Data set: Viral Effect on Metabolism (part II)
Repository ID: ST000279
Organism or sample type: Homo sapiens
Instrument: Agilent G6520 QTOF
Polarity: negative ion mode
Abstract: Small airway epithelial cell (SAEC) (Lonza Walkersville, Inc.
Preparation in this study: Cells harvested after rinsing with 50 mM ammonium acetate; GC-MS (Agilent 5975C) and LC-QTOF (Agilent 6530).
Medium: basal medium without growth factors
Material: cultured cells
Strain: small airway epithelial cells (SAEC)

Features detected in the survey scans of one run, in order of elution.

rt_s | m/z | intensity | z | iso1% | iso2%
218 | 508.295 | 3.0e3 | - | - | -
218 | 303.232 | 2.0e3 | 1 | 29 | -
219 | 403.304 | 1.4e3 | - | - | -
220 | 844.540 | 1.2e3 | - | - | -
221 | 849.569 | 2.9e3 | - | - | -
221 | 171.102 | 1.8e3 | - | - | -
221 | 606.000 | 1.1e3 | - | - | -
222 | 855.500 | 2.2e3 | 1 | 61 | -
222 | 314.215 | 1.2e3 | - | - | -
222 | 291.100 | 1.0e3 | - | - | -
223 | 394.290 | 1.0e3 | - | - | -
224 | 267.232 | 3.0e3 | - | - | -
224 | 277.215 | 1.5e3 | - | - | -
224 | 344.146 | 1.3e3 | - | - | -
224 | 817.525 | 1.3e3 | - | - | -
225 | 974.592 | 9.9e2 | - | - | -
226 | 467.304 | 2.8e3 | 1 | 33 | -
226 | 107.035 | 2.3e3 | - | - | -
226 | 449.289 | 1.6e3 | 1 | 42 | -
226 | 901.539 | 1.1e3 | - | - | -
226 | 972.577 | 1.1e3 | 1 | 61 | -
227 | 181.066 | 2.9e3 | - | - | -
227 | 449.294 | 1.8e3 | 1 | 36 | -
227 | 597.343 | 1.7e3 | - | - | -
227 | 903.559 | 1.5e3 | 1 | 55 | -
227 | 277.218 | 1.4e3 | - | - | -
227 | 373.178 | 1.3e3 | - | - | -
228 | 121.030 | 1.9e3 | - | - | -
228 | 829.485 | 1.6e3 | 1 | 60 | -
228 | 791.506 | 1.3e3 | 1 | 56 | -
228 | 537.317 | 1.2e3 | - | - | -
229 | 482.171 | 1.1e3 | - | - | -
229 | 218.037 | 1.0e3 | - | - | -
230 | 781.483 | 2.4e3 | - | - | -
230 | 436.298 | 1.5e3 | - | - | -
230 | 700.357 | 1.5e3 | - | - | -
230 | 265.038 | 1.5e3 | - | - | -
230 | 803.469 | 1.1e3 | - | - | -
230 | 433.285 | 1.1e3 | - | - | -
231 | 251.201 | 2.3e3 | - | - | -
231 | 538.306 | 2.3e3 | 1 | 55 | -
231 | 503.159 | 1.4e3 | - | - | -
231 | 125.019 | 1.2e3 | - | - | -
232 | 184.059 | 2.1e3 | - | - | -
232 | 95.014 | 1.6e3 | - | - | -
233 | 547.168 | 3.5e3 | 1 | 30 | -
233 | 85.030 | 3.4e3 | - | - | -
233 | 398.119 | 2.9e3 | - | - | -
233 | 533.287 | 2.7e3 | 1 | 40 | -
233 | 359.244 | 2.3e3 | - | - | -
233 | 709.220 | 1.5e3 | - | - | -
233 | 282.035 | 1.2e3 | - | - | -
233 | 312.162 | 1.0e3 | - | - | -
234 | 528.161 | 2.6e3 | - | - | -
234 | 543.154 | 1.3e3 | - | - | -
234 | 87.009 | 1.2e3 | - | - | -
234 | 379.250 | 1.1e3 | - | - | -
234 | 531.164 | 1.0e3 | - | - | -
234 | 782.485 | 9.8e2 | - | - | -
235 | 531.271 | 1.4e3 | - | - | -
235 | 265.035 | 1.2e3 | - | - | -
235 | 278.124 | 1.2e3 | - | - | -
235 | 851.405 | 1.0e3 | 1 | 64 | -
236 | 149.045 | 2.5e3 | - | - | -
236 | 212.073 | 1.8e3 | - | - | -
237 | 131.034 | 2.9e3 | - | - | -
237 | 611.263 | 1.2e3 | - | - | -
237 | 262.074 | 1.2e3 | - | - | -
238 | 447.133 | 2.1e3 | - | - | -
238 | 700.526 | 1.2e3 | 1 | 50 | -
239 | 413.126 | 2.8e3 | 1 | 25 | -
239 | 473.202 | 2.6e3 | - | - | -
239 | 620.238 | 1.2e3 | - | - | -
239 | 743.169 | 1.2e3 | - | - | -
239 | 361.006 | 1.1e3 | - | - | -
240 | 344.144 | 1.7e3 | - | - | -
240 | 212.070 | 1.7e3 | - | - | -
241 | 344.150 | 2.1e3 | - | - | -
241 | 357.183 | 1.3e3 | - | - | -
242 | 530.161 | 2.7e3 | - | - | -
242 | 323.254 | 1.8e3 | - | - | -
243 | 503.164 | 1.5e3 | - | - | -
244 | 337.238 | 2.5e3 | 1 | 24 | -
245 | 483.271 | 2.5e3 | 1 | 34 | -
245 | 325.187 | 1.3e3 | - | - | -
246 | 205.053 | 1.8e3 | - | - | -
246 | 479.314 | 1.5e3 | - | - | -
246 | 339.199 | 1.2e3 | - | - | -
246 | 313.234 | 1.0e3 | - | - | -
247 | 497.147 | 1.5e3 | - | - | -
247 | 866.007 | 1.2e3 | - | - | -
249 | 213.185 | 1.9e3 | - | - | -
249 | 394.193 | 1.5e3 | - | - | -
250 | 214.051 | 1.3e3 | - | - | -
250 | 130.994 | 1.1e3 | - | - | -
250 | 180.994 | 1.0e3 | - | - | -
251 | 314.104 | 2.9e3 | - | - | -
251 | 318.118 | 2.0e3 | - | - | -
251 | 344.137 | 1.8e3 | - | - | -
251 | 469.163 | 1.3e3 | - | - | -
251 | 311.217 | 1.2e3 | - | - | -
252 | 152.038 | 1.8e3 | - | - | -
252 | 258.154 | 1.6e3 | - | - | -
252 | 641.373 | 1.2e3 | 1 | 49 | -
253 | 274.051 | 1.3e3 | - | - | -
253 | 125.015 | 1.3e3 | - | - | -
253 | 365.104 | 1.3e3 | - | - | -
253 | 447.272 | 9.7e2 | - | - | -
254 | 337.241 | 2.6e3 | - | - | -
254 | 295.226 | 1.5e3 | - | - | -
254 | 605.998 | 1.3e3 | - | - | -
254 | 439.321 | 1.3e3 | - | - | -
255 | 194.055 | 1.7e3 | - | - | -
256 | 318.116 | 2.2e3 | - | - | -
256 | 202.054 | 1.9e3 | - | - | -
256 | 250.020 | 1.5e3 | - | - | -
256 | 635.203 | 1.3e3 | - | - | -
256 | 221.012 | 1.0e3 | - | - | -
257 | 293.177 | 2.2e3 | - | - | -
257 | 205.056 | 1.4e3 | - | - | -
257 | 275.106 | 1.3e3 | - | - | -
257 | 261.057 | 1.2e3 | - | - | -
257 | 279.190 | 1.1e3 | - | - | -
257 | 279.231 | 1.0e3 | - | - | -
258 | 502.151 | 3.4e3 | 1 | 46 | -
259 | 211.065 | 2.5e3 | - | - | -
259 | 212.066 | 1.7e3 | - | - | -
259 | 132.997 | 1.2e3 | - | - | -
259 | 330.078 | 1.1e3 | - | - | -
260 | 253.020 | 2.0e3 | - | - | -
260 | 280.984 | 1.3e3 | - | - | -
260 | 243.065 | 1.2e3 | - | - | -
261 | 518.131 | 2.1e3 | - | - | -
261 | 357.151 | 2.0e3 | - | - | -
261 | 174.032 | 1.1e3 | - | - | -
261 | 265.148 | 1.0e3 | - | - | -
262 | 337.243 | 2.7e3 | 1 | 27 | -
262 | 344.142 | 2.1e3 | - | - | -
262 | 420.135 | 1.1e3 | - | - | -
262 | 387.121 | 1.1e3 | - | - | -
262 | 116.962 | 1.0e3 | - | - | -
263 | 121.030 | 2.0e3 | - | - | -
264 | 586.253 | 2.1e3 | 1 | 32 | -
264 | 427.320 | 2.0e3 | 1 | 42 | -
264 | 346.130 | 2.0e3 | - | - | -
264 | 503.161 | 1.7e3 | - | - | -
264 | 326.125 | 1.4e3 | - | - | -
264 | 245.139 | 1.3e3 | - | - | -
264 | 410.184 | 1.2e3 | - | - | -
264 | 345.088 | 1.1e3 | - | - | -
265 | 401.057 | 2.4e3 | - | - | -
265 | 70.067 | 2.2e3 | - | - | -
265 | 598.248 | 2.0e3 | - | - | -
265 | 212.067 | 1.6e3 | - | - | -
265 | 355.152 | 1.5e3 | - | - | -
265 | 425.297 | 1.1e3 | - | - | -
266 | 290.037 | 1.9e3 | - | - | -
266 | 357.148 | 1.6e3 | - | - | -
266 | 180.993 | 1.2e3 | - | - | -
267 | 433.329 | 2.9e3 | - | - | -
267 | 613.222 | 2.6e3 | - | - | -
267 | 516.147 | 2.0e3 | 1 | 36 | -
267 | 220.064 | 1.8e3 | - | - | -
267 | 326.123 | 1.2e3 | - | - | -
268 | 561.165 | 2.3e3 | 1 | 44 | -
268 | 619.231 | 1.9e3 | - | - | -
268 | 691.211 | 1.4e3 | - | - | -
268 | 358.151 | 1.1e3 | - | - | -
268 | 413.120 | 1.1e3 | - | - | -
269 | 318.119 | 2.2e3 | - | - | -
269 | 295.126 | 2.1e3 | - | - | -
269 | 344.134 | 2.0e3 | - | - | -
269 | 457.172 | 1.6e3 | - | - | -
269 | 293.180 | 1.5e3 | - | - | -
269 | 394.190 | 1.4e3 | - | - | -
269 | 172.037 | 1.3e3 | - | - | -
269 | 230.122 | 1.2e3 | - | - | -
269 | 152.041 | 9.7e2 | - | - | -
270 | 313.235 | 1.1e3 | - | - | -
270 | 839.263 | 1.0e3 | - | - | -
271 | 373.174 | 2.0e3 | - | - | -
271 | 185.154 | 1.7e3 | - | - | -
271 | 230.990 | 1.3e3 | - | - | -
271 | 262.073 | 1.3e3 | - | - | -
271 | 579.208 | 1.2e3 | - | - | -
271 | 221.013 | 1.2e3 | - | - | -
272 | 249.033 | 3.0e3 | - | - | -
272 | 1037.074 | 1.0e3 | - | - | -
272 | 117.006 | 1.0e3 | - | - | -
272 | 395.214 | 1.0e3 | - | - | -
272 | 325.022 | 9.9e2 | - | - | -
273 | 461.196 | 2.1e3 | - | - | -
273 | 194.054 | 1.3e3 | - | - | -
274 | 315.253 | 2.2e3 | - | - | -
274 | 293.176 | 1.7e3 | - | - | -
274 | 406.113 | 1.5e3 | - | - | -
274 | 482.179 | 1.1e3 | - | - | -
275 | 494.158 | 1.9e3 | - | - | -
275 | 279.191 | 1.3e3 | - | - | -
275 | 237.089 | 1.2e3 | - | - | -
275 | 845.272 | 1.1e3 | - | - | -
275 | 362.108 | 9.9e2 | - | - | -
276 | 381.083 | 3.2e3 | - | - | -
276 | 285.046 | 2.6e3 | - | - | -
276 | 115.069 | 2.4e3 | - | - | -
276 | 150.042 | 2.2e3 | - | - | -
276 | 473.182 | 2.0e3 | - | - | -
276 | 469.165 | 1.3e3 | - | - | -
276 | 325.185 | 1.3e3 | - | - | -
276 | 263.047 | 1.1e3 | - | - | -
277 | 311.154 | 1.2e3 | - | - | -
277 | 860.242 | 1.2e3 | 1 | 40 | -
277 | 181.060 | 1.2e3 | - | - | -
278 | 838.260 | 2.5e3 | - | - | -
278 | 844.267 | 1.8e3 | - | - | -
278 | 269.240 | 1.6e3 | - | - | -
279 | 132.998 | 1.1e3 | - | - | -
281 | 478.153 | 1.5e3 | - | - | -
281 | 516.139 | 1.5e3 | - | - | -
281 | 274.055 | 1.3e3 | - | - | -
282 | 351.098 | 1.0e3 | - | - | -
283 | 744.176 | 1.0e3 | - | - | -
283 | 430.975 | 9.8e2 | - | - | -
284 | 275.105 | 1.4e3 | - | - | -
284 | 212.070 | 1.3e3 | - | - | -
284 | 539.138 | 1.3e3 | - | - | -
285 | 121.028 | 1.9e3 | - | - | -
285 | 453.092 | 1.6e3 | - | - | -
285 | 205.053 | 1.5e3 | - | - | -
285 | 221.015 | 1.3e3 | - | - | -
286 | 376.142 | 1.3e3 | - | - | -
286 | 172.142 | 1.1e3 | - | - | -
287 | 836.269 | 1.4e3 | - | - | -
287 | 461.042 | 1.1e3 | - | - | -
287 | 125.013 | 1.0e3 | - | - | -
287 | 236.177 | 1.0e3 | - | - | -
287 | 388.119 | 1.0e3 | - | - | -
288 | 344.124 | 2.8e3 | - | - | -
288 | 457.175 | 1.9e3 | - | - | -
288 | 820.271 | 1.1e3 | - | - | -
288 | 1155.721 | 1.1e3 | - | - | -
288 | 183.018 | 1.1e3 | - | - | -
289 | 130.081 | 3.2e3 | - | - | -
289 | 492.162 | 1.5e3 | - | - | -
289 | 499.144 | 1.1e3 | - | - | -
289 | 1085.278 | 1.1e3 | - | - | -
290 | 147.045 | 2.7e3 | - | - | -
290 | 723.182 | 1.3e3 | - | - | -
290 | 216.106 | 1.1e3 | - | - | -
290 | 181.060 | 1.1e3 | - | - | -
290 | 294.118 | 9.9e2 | - | - | -
291 | 385.074 | 3.2e3 | - | - | -
291 | 528.166 | 1.7e3 | - | - | -
291 | 1069.304 | 1.3e3 | - | - | -
291 | 870.284 | 1.1e3 | - | - | -
291 | 222.134 | 1.0e3 | - | - | -
292 | 741.183 | 3.6e3 | 1 | 30 | 84
292 | 269.246 | 1.4e3 | - | - | -
292 | 759.149 | 1.1e3 | - | - | -
293 | 388.814 | 1.2e3 | - | - | -
294 | 1154.721 | 2.8e3 | - | - | -
294 | 757.157 | 1.4e3 | - | - | -
294 | 513.131 | 1.0e3 | - | - | -
295 | 253.074 | 2.5e3 | - | - | -
295 | 727.188 | 2.5e3 | - | - | -
295 | 171.010 | 1.9e3 | - | - | -
295 | 512.141 | 1.7e3 | - | - | -
295 | 1149.689 | 1.2e3 | - | - | -
295 | 217.020 | 1.1e3 | - | - | -
296 | 415.040 | 1.4e3 | - | - | -
297 | 909.296 | 3.1e3 | 1 | 36 | 18
297 | 854.262 | 1.0e3 | 1 | 38 | -
298 | 230.987 | 2.5e3 | - | - | -
298 | 583.154 | 2.1e3 | - | - | -
298 | 387.116 | 2.0e3 | - | - | -
298 | 1169.713 | 1.3e3 | - | - | -
298 | 605.148 | 1.3e3 | - | - | -
298 | 499.136 | 1.1e3 | - | - | -
298 | 240.080 | 1.0e3 | - | - | -
298 | 374.128 | 1.0e3 | - | - | -
299 | 130.084 | 2.5e3 | - | - | -
299 | 130.061 | 2.2e3 | - | - | -
299 | 471.172 | 1.6e3 | - | - | -
299 | 439.082 | 1.2e3 | - | - | -
299 | 424.106 | 1.0e3 | - | - | -
300 | 483.130 | 1.3e3 | - | - | -
300 | 194.054 | 1.1e3 | - | - | -
301 | 383.142 | 2.2e3 | - | - | -
301 | 365.100 | 1.7e3 | - | - | -
301 | 539.141 | 1.5e3 | - | - | -
301 | 605.997 | 1.1e3 | - | - | -
302 | 623.315 | 1.4e3 | - | - | -
302 | 439.074 | 1.2e3 | - | - | -
302 | 589.164 | 1.1e3 | - | - | -
302 | 583.342 | 1.0e3 | - | - | -
302 | 1123.672 | 1.0e3 | - | - | -
303 | 1167.701 | 2.7e3 | 1 | 60 | -
303 | 603.157 | 1.2e3 | - | - | -
304 | 201.037 | 2.9e3 | - | - | -
304 | 142.066 | 1.7e3 | - | - | -
304 | 119.135 | 1.3e3 | - | - | -
305 | 365.267 | 1.2e3 | - | - | -
305 | 318.095 | 1.0e3 | - | - | -
306 | 242.078 | 1.5e3 | - | - | -
306 | 430.162 | 1.4e3 | - | - | -
306 | 866.590 | 1.3e3 | - | - | -
306 | 453.088 | 1.2e3 | - | - | -
307 | 870.621 | 1.9e3 | 1 | 62 | 51
307 | 559.179 | 1.2e3 | - | - | -
307 | 243.172 | 1.1e3 | - | - | -
308 | 360.116 | 1.8e3 | - | - | -
308 | 868.604 | 1.2e3 | 1 | 69 | -
309 | 429.164 | 2.7e3 | - | - | -
309 | 234.047 | 1.1e3 | - | - | -
310 | 623.321 | 1.3e3 | - | - | -
310 | 407.170 | 1.1e3 | - | - | -
310 | 159.095 | 1.0e3 | - | - | -
311 | 280.984 | 3.1e3 | - | - | -
311 | 444.972 | 1.7e3 | - | - | -
311 | 318.098 | 1.5e3 | - | - | -
311 | 183.014 | 1.1e3 | - | - | -
312 | 115.059 | 3.2e3 | - | - | -
312 | 844.603 | 3.1e3 | 1 | 44 | 16
312 | 316.115 | 1.9e3 | - | - | -
312 | 248.050 | 1.2e3 | - | - | -
312 | 226.069 | 1.1e3 | - | - | -
312 | 340.142 | 1.0e3 | - | - | -
312 | 862.553 | 9.8e2 | 1 | 57 | -
312 | 237.088 | 9.8e2 | - | - | -
313 | 415.153 | 2.9e3 | - | - | -
313 | 261.053 | 2.3e3 | - | - | -
313 | 864.573 | 1.1e3 | - | - | -
314 | 330.979 | 2.3e3 | - | - | -
314 | 286.102 | 1.9e3 | - | - | -
314 | 835.529 | 1.7e3 | - | - | -
314 | 345.091 | 1.5e3 | - | - | -
314 | 263.044 | 1.5e3 | - | - | -
314 | 149.043 | 1.4e3 | - | - | -
314 | 344.979 | 1.4e3 | - | - | -
315 | 430.972 | 1.7e3 | - | - | -
315 | 744.952 | 1.6e3 | - | - | -
315 | 694.955 | 1.6e3 | - | - | -
315 | 275.105 | 1.5e3 | - | - | -
315 | 798.563 | 1.2e3 | 1 | 54 | 36
315 | 229.155 | 1.1e3 | - | - | -
316 | 621.303 | 3.3e3 | 1 | 41 | -
316 | 380.975 | 1.8e3 | - | - | -
316 | 601.324 | 1.2e3 | - | - | -
316 | 416.152 | 9.8e2 | - | - | -
317 | 171.007 | 1.9e3 | - | - | -
317 | 263.042 | 1.8e3 | - | - | -
318 | 834.527 | 2.9e3 | - | - | -
319 | 339.033 | 2.3e3 | 1 | 27 | -
319 | 817.577 | 2.1e3 | - | - | -
319 | 316.112 | 2.0e3 | - | - | -
319 | 291.099 | 1.1e3 | - | - | -
320 | 293.095 | 2.7e3 | - | - | -
320 | 242.078 | 1.5e3 | - | - | -
320 | 598.306 | 1.5e3 | - | - | -
320 | 202.055 | 1.3e3 | - | - | -
320 | 265.047 | 9.9e2 | - | - | -
321 | 274.054 | 2.7e3 | - | - | -
321 | 365.263 | 1.1e3 | - | - | -
321 | 850.505 | 1.0e3 | - | - | -
322 | 188.039 | 1.1e3 | - | - | -
322 | 165.019 | 1.1e3 | - | - | -
323 | 282.084 | 2.8e3 | - | - | -
323 | 293.098 | 2.5e3 | - | - | -
323 | 774.553 | 2.0e3 | 1 | 57 | -
323 | 772.545 | 1.8e3 | 1 | 52 | -
323 | 318.092 | 1.7e3 | - | - | -
323 | 248.047 | 1.3e3 | - | - | -
323 | 327.016 | 1.1e3 | - | - | -
324 | 311.166 | 1.5e3 | - | - | -
324 | 276.047 | 1.0e3 | - | - | -
324 | 770.536 | 1.0e3 | 1 | 57 | -
325 | 180.991 | 2.6e3 | - | - | -
325 | 571.287 | 1.6e3 | - | - | -
325 | 644.958 | 1.5e3 | - | - | -
325 | 202.052 | 1.2e3 | - | - | -
325 | 315.253 | 9.8e2 | - | - | -
326 | 794.949 | 1.9e3 | 1 | 26 | -
327 | 494.968 | 1.7e3 | - | - | -
327 | 701.512 | 1.0e3 | 1 | 39 | -
328 | 826.502 | 2.1e3 | 1 | 49 | -
328 | 316.117 | 1.7e3 | - | - | -
328 | 770.529 | 1.0e3 | - | - | -
328 | 262.074 | 1.0e3 | - | - | -
329 | 265.148 | 1.6e3 | - | - | -
329 | 194.986 | 1.0e3 | - | - | -
330 | 173.957 | 9.9e2 | - | - | -
331 | 187.134 | 3.6e3 | 1 | 18 | -
331 | 230.987 | 3.4e3 | - | - | -
331 | 115.041 | 2.8e3 | - | - | -
331 | 824.489 | 1.6e3 | - | - | -
331 | 480.969 | 1.4e3 | - | - | -
331 | 846.494 | 9.7e2 | 1 | 49 | 97
333 | 127.051 | 2.9e3 | - | - | -
333 | 806.492 | 1.0e3 | - | - | -
334 | 530.965 | 1.0e3 | - | - | -
